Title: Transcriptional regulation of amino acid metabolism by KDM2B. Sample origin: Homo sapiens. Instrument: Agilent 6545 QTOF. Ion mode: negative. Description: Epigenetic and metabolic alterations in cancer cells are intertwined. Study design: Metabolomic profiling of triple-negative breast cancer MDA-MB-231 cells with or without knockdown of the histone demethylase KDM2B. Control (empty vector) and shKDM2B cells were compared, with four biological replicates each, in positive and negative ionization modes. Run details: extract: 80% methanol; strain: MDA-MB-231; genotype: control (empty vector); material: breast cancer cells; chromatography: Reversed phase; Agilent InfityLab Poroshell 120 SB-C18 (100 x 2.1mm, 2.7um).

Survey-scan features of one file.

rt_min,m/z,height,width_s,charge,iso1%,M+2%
4.17,232.155,5.3e4,4,-,-,-
4.18,230.013,1.2e5,4,-,-,-
4.18,378.098,7.1e4,4,1,15,-
4.18,235.022,4.2e4,20,-,-,-
4.20,392.113,7.6e4,5,1,20,-
4.21,437.168,1.7e5,5,1,23,5
4.21,441.162,4.3e4,4,1,23,-
4.21,258.146,3.7e5,4,1,12,-
4.21,231.044,2.9e5,4,1,10,-
4.21,309.109,2.3e5,4,1,14,-
4.21,185.056,1.8e5,4,1,7,-
4.21,197.056,9.9e4,4,1,11,-
4.23,98.948,4.5e4,4,-,-,-
4.24,180.032,1.4e5,4,-,-,-
4.24,334.078,5.7e4,4,1,17,-
4.25,245.114,3.5e5,4,1,13,-
4.26,225.088,2.1e5,4,1,9,-
4.26,447.210,9.1e4,4,1,21,-
4.27,187.060,6.7e4,12,-,-,-
4.28,489.129,5.4e4,4,1,23,-
4.28,312.095,4.7e4,12,1,13,-
4.29,186.076,7.9e4,4,-,-,-
4.29,179.000,5.0e4,44,-,-,-
4.30,158.081,6.7e4,2,-,-,-
4.31,249.062,8.5e4,3,1,12,-
4.31,269.112,4.4e4,4,-,-,-
4.32,237.101,8.4e4,4,-,-,-
4.32,566.124,4.2e4,4,1,19,-
4.35,190.928,1.4e5,34,-,-,-
4.35,198.936,9.7e4,264,-,-,-
4.36,158.013,5.4e4,30,-,-,-
4.37,99.007,5.1e4,14,-,-,-
4.37,419.161,5.2e4,4,1,23,-
4.38,221.093,1.2e5,4,1,12,-
4.38,180.899,3.9e4,38,-,-,-
4.39,352.064,7.8e4,4,1,17,9
4.41,236.059,8.5e4,4,-,-,-
4.41,258.146,4.1e4,3,-,-,-
4.42,432.108,3.2e5,4,1,18,5
4.42,511.117,9.7e4,4,1,23,8
4.42,263.034,9.2e4,18,1,20,-
4.42,202.071,8.8e4,3,-,-,-
4.42,267.111,5.5e4,4,-,-,-
4.42,252.054,5.3e4,6,-,-,-
4.43,318.109,5.0e4,4,1,16,-
4.46,306.045,4.4e4,20,-,-,-
4.47,221.851,6.1e4,35,1,27,96
4.47,207.931,3.8e4,9,-,-,-
4.47,229.882,3.7e4,35,-,-,-
4.49,176.024,1.4e5,9,-,-,-
4.49,491.183,5.1e4,9,-,-,-
4.50,189.018,3.5e4,13,-,-,-
4.51,193.016,6.6e4,162,-,-,-
4.51,98.948,5.0e4,14,-,-,-
4.51,271.048,4.0e4,47,-,-,-
4.53,478.241,2.3e5,3,1,21,-
4.53,348.061,1.0e5,5,-,-,-
4.53,231.087,6.0e4,6,-,-,-
4.53,314.135,5.5e4,3,-,-,-
4.53,193.815,3.6e4,65,-,-,-
4.54,88.039,2.4e5,4,-,-,-
4.54,243.103,1.7e5,4,-,-,-
4.54,342.968,1.7e5,5,1,11,70
4.54,382.938,1.4e5,5,-,-,-
4.54,264.109,1.4e5,4,-,-,-
4.54,444.203,1.3e5,3,-,-,-
4.54,280.076,1.1e5,5,-,-,-
4.54,404.941,9.7e4,5,1,25,86
4.54,301.108,8.8e4,5,-,-,-
4.54,331.117,8.7e4,5,-,-,-
4.54,318.028,8.1e4,5,-,-,-
4.54,201.801,7.6e4,65,-,-,-
4.54,226.088,7.6e4,5,-,-,-
4.54,419.161,7.5e4,4,-,-,-
4.54,320.115,7.4e4,4,-,-,-
4.54,470.199,7.1e4,3,-,-,-
4.54,308.099,7.1e4,5,-,-,-
4.54,440.081,5.5e4,4,-,-,-
4.54,294.120,5.4e4,5,-,-,-
4.54,206.045,5.1e4,4,-,-,-
4.54,322.095,4.2e4,4,-,-,-
4.54,463.209,4.1e4,3,-,-,-
4.54,521.166,4.1e4,4,-,-,-
4.55,302.106,3.2e5,5,1,15,14
4.55,276.062,2.9e5,5,1,10,32
4.55,344.147,1.8e5,4,1,15,-
4.55,471.196,1.4e5,3,1,21,-
4.55,288.107,1.0e5,5,-,-,-
4.55,290.105,5.1e4,5,-,-,-
4.56,464.225,1.6e5,3,1,16,-
4.56,190.997,9.7e4,4,-,-,-
4.56,259.000,4.0e4,7,-,-,-
4.56,384.004,3.8e4,5,2,58,-
4.56,338.032,3.5e4,5,-,-,-
4.56,357.114,3.5e4,5,-,-,-
4.57,227.103,1.4e5,4,-,-,-
4.57,130.086,6.4e4,2,-,-,-
4.57,99.007,5.1e4,5,-,-,-
4.57,383.059,9.2e4,4,-,-,-
4.57,372.141,6.3e4,5,1,18,-
